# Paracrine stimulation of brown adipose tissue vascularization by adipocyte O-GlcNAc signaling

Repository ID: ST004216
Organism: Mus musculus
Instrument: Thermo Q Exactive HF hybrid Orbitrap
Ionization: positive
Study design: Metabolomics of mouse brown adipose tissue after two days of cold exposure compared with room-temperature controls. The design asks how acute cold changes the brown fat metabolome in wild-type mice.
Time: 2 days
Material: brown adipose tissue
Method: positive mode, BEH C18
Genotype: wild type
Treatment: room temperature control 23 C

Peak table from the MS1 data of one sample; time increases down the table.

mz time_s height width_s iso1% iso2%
172.095 579 1.8e6 7 - -
294.219 579 1.4e6 3 17 -
262.272 579 1.2e6 3 - -
280.252 579 1.2e6 3 - -
403.282 579 8.7e5 3 22 -
376.319 579 6.3e5 3 - -
259.650 579 6.1e5 2 - -
535.521 579 4.0e5 2 - -
279.241 579 3.1e5 4 - -
90.091 579 1.5e6 21 - -
340.216 579 1.5e6 2 - -
301.321 579 1.0e6 3 24 -
356.188 579 9.3e5 4 - -
176.985 579 5.8e5 3 - -
177.007 579 4.1e5 3 - -
354.337 579 3.4e5 3 - -
145.035 579 3.2e5 2 - -
161.012 580 1.7e6 3 - -
238.626 580 1.6e6 2 21 -
301.649 580 4.3e5 2 - -
178.985 580 4.0e5 2 - -
293.663 580 3.9e5 2 - -
99.042 580 3.0e5 3 - -
548.372 580 2.4e6 3 30 -
460.280 580 2.3e6 3 27 -
302.144 580 3.4e5 6 - -
267.157 580 3.3e5 8 - -
207.159 581 4.4e6 18 - -
299.196 581 3.3e6 2 - -
510.356 581 2.7e6 2 25 -
570.353 581 1.4e6 2 - -
348.287 581 1.3e6 2 - -
256.040 581 9.2e5 2 - -
239.237 581 6.3e5 2 - -
307.156 581 4.8e5 2 - -
234.058 581 4.3e5 7 - -
547.404 582 3.6e6 2 35 -
265.252 582 3.1e6 2 - -
309.227 582 3.0e6 3 - -
352.178 582 2.9e6 3 24 40
308.154 582 2.9e6 3 - -
341.177 582 2.7e6 3 21 24
350.178 582 2.7e6 3 - -
311.189 582 2.4e6 3 - -
325.205 582 2.1e6 3 - -
327.162 582 1.4e6 3 - -
339.184 582 1.2e6 4 - -
563.375 582 1.2e6 2 36 -
326.305 582 1.2e6 2 - -
277.214 582 1.2e6 2 - -
140.068 582 1.1e6 12 - -
494.566 582 9.3e5 2 - -
340.169 582 8.3e5 2 - -
340.180 582 7.5e5 3 - -
468.309 582 5.6e5 3 - -
559.518 582 5.4e5 4 - -
349.182 582 4.9e5 7 - -
280.105 582 4.6e5 39 - -
311.225 582 4.5e5 2 - -
155.107 582 4.2e5 3 - -
269.226 582 3.7e5 2 - -
482.361 582 2.5e6 3 36 -
237.221 582 2.0e6 3 25 -
537.536 582 2.0e6 4 49 -
506.361 582 1.3e6 2 - -
590.423 582 1.3e6 2 - -
589.427 582 6.9e5 3 - -
413.324 582 5.4e5 6 - -
205.086 582 4.7e5 57 - -
151.097 582 4.6e5 4 - -
574.451 583 1.1e6 3 - -
302.942 583 8.0e5 3 - -
561.536 583 6.4e5 6 45 -
457.350 583 4.5e5 5 - -
76.065 583 3.0e6 4 - -
569.560 583 1.9e6 3 33 -
313.321 583 9.1e5 3 - -
325.321 583 8.7e5 5 - -
142.123 583 6.1e5 5 - -
486.296 583 5.3e5 2 - -
287.286 583 4.9e5 4 - -
240.232 583 4.8e5 5 - -
114.092 583 4.1e5 7 - -
73.239 583 4.0e5 6 - -
281.936 583 3.7e5 4 - -
73.240 583 3.5e5 5 - -
76.064 584 4.3e6 4 - -
283.277 584 4.1e6 3 - -
247.242 584 3.7e6 4 20 -
366.232 584 2.3e6 4 22 -
305.259 584 2.2e6 6 - -
70.819 584 2.1e6 5 - -
140.886 584 1.9e6 3 - -
301.253 584 1.7e6 3 25 -
70.820 584 1.6e6 5 - -
140.888 584 1.4e6 3 - -
198.186 584 1.0e6 3 - -
226.217 584 1.0e6 3 - -
212.201 584 9.5e5 5 - -
280.971 584 8.6e5 3 - -
